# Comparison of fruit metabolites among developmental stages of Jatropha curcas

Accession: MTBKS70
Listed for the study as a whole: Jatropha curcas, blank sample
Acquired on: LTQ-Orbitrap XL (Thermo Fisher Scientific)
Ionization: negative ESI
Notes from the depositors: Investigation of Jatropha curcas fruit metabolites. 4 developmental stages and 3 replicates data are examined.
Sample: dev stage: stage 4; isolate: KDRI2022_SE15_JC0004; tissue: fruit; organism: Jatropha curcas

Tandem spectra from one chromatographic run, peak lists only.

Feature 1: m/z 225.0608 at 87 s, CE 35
{178.980: 100.0}

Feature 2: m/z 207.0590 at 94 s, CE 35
{73.982: 35.8 | 161.083: 100.0 | 163.066: 29.5 | 173.142: 94.0 | 189.085: 9.7}

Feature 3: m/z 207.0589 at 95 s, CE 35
{73.980: 27.5 | 161.082: 100.0 | 162.974: 24.0 | 173.151: 79.8 | 189.172: 5.0}

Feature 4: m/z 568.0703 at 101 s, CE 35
{207.063: 51.8 | 218.887: 6.1 | 304.166: 27.6 | 347.407: 25.0 | 348.031: 100.0}

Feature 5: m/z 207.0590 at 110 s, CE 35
{73.955: 36.8 | 160.971: 100.0 | 163.031: 30.3 | 173.144: 86.3 | 189.023: 7.8}

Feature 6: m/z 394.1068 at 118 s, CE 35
{301.049: 18.1 | 322.966: 12.4 | 325.967: 12.7 | 336.089: 20.1 | 348.059: 100.0 | 349.799: 15.9}

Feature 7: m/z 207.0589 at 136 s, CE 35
{74.091: 32.4 | 161.136: 100.0 | 163.069: 27.3 | 173.133: 78.0 | 189.137: 9.0}

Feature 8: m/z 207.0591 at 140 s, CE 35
{74.063: 50.1 | 161.014: 99.6 | 163.037: 30.6 | 173.037: 100.0 | 189.023: 11.2}

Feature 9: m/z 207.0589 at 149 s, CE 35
{74.079: 39.8 | 134.105: 5.1 | 161.016: 86.2 | 162.949: 25.8 | 173.034: 100.0 | 189.011: 5.9}

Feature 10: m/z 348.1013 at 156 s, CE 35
{207.084: 100.0 | 304.072: 82.8}

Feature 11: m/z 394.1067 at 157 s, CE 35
{277.016: 12.1 | 336.867: 99.7 | 348.264: 100.0 | 375.966: 16.4}

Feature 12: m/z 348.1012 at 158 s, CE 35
{207.129: 100.0 | 304.094: 83.3}

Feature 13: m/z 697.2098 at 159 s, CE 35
{207.098: 17.9 | 304.165: 26.4 | 347.887: 100.0 | 537.665: 4.1 | 541.182: 4.5 | 575.306: 9.8 | 593.179: 16.5 | 638.930: 4.5}

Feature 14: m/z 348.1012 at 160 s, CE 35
{207.049: 100.0 | 304.108: 78.1}

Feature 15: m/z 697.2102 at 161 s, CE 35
{207.074: 36.7 | 303.995: 51.7 | 309.979: 9.8 | 347.845: 100.0 | 464.177: 4.4 | 493.936: 6.1 | 538.432: 5.1 | 556.021: 4.2 | 593.098: 16.3 | 618.959: 7.8 | 652.806: 8.6}

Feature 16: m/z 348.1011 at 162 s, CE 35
{207.057: 100.0 | 304.042: 82.9}

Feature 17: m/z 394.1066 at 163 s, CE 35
{214.209: 6.9 | 268.994: 6.3 | 320.973: 10.3 | 322.236: 7.6 | 347.964: 100.0 | 349.733: 11.6 | 350.979: 8.9 | 376.935: 5.6}

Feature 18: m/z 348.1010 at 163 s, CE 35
{207.134: 100.0 | 304.129: 86.1}

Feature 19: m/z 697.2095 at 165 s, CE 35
{207.013: 25.5 | 304.065: 19.2 | 347.909: 100.0 | 460.015: 4.8 | 464.077: 5.9 | 538.099: 7.9 | 581.967: 4.1 | 592.773: 14.4 | 593.466: 17.8}

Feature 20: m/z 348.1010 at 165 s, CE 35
{207.037: 100.0 | 304.040: 84.8}

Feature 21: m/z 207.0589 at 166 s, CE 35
{73.950: 44.3 | 161.020: 100.0 | 163.033: 23.7 | 173.127: 99.2 | 189.047: 8.2}

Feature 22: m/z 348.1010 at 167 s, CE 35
{207.082: 100.0 | 304.058: 81.8}

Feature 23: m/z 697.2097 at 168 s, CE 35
{207.165: 54.3 | 244.267: 5.5 | 287.043: 4.1 | 304.300: 28.4 | 347.949: 100.0 | 477.037: 4.3 | 480.776: 4.1 | 515.152: 5.3 | 538.275: 8.3 | 593.031: 19.7 | 619.100: 9.5 | 638.953: 4.5 | 652.901: 25.5 | 678.379: 5.7}

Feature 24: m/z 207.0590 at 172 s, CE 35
{74.068: 32.7 | 161.065: 84.2 | 163.032: 30.8 | 173.008: 100.0 | 189.189: 9.4}

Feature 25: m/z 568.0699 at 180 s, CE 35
{207.116: 46.0 | 304.042: 37.4 | 347.384: 28.7 | 348.050: 100.0}

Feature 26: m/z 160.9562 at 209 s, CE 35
{59.059: 10.5 | 73.052: 8.6 | 75.025: 4.4 | 85.091: 27.9 | 88.975: 30.8 | 97.110: 31.5 | 98.877: 10.2 | 100.872: 5.5 | 112.986: 8.3 | 115.012: 6.7 | 117.093: 9.1 | 124.969: 100.0 | 128.988: 4.6 | 131.152: 79.1 | 141.064: 6.5 | 143.083: 21.2}

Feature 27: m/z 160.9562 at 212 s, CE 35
{71.019: 6.4 | 75.088: 6.5 | 85.093: 24.8 | 87.062: 6.3 | 89.104: 45.7 | 97.107: 40.3 | 101.030: 14.5 | 113.031: 6.9 | 125.061: 100.0 | 129.111: 5.7 | 131.137: 80.4 | 143.099: 12.7}

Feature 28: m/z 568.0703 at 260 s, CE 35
{207.095: 48.0 | 218.868: 5.8 | 304.107: 23.6 | 347.296: 11.8 | 347.951: 100.0}

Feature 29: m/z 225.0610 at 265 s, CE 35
{179.127: 100.0}

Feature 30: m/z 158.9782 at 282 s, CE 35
{114.977: 100.0 | 131.002: 6.3}
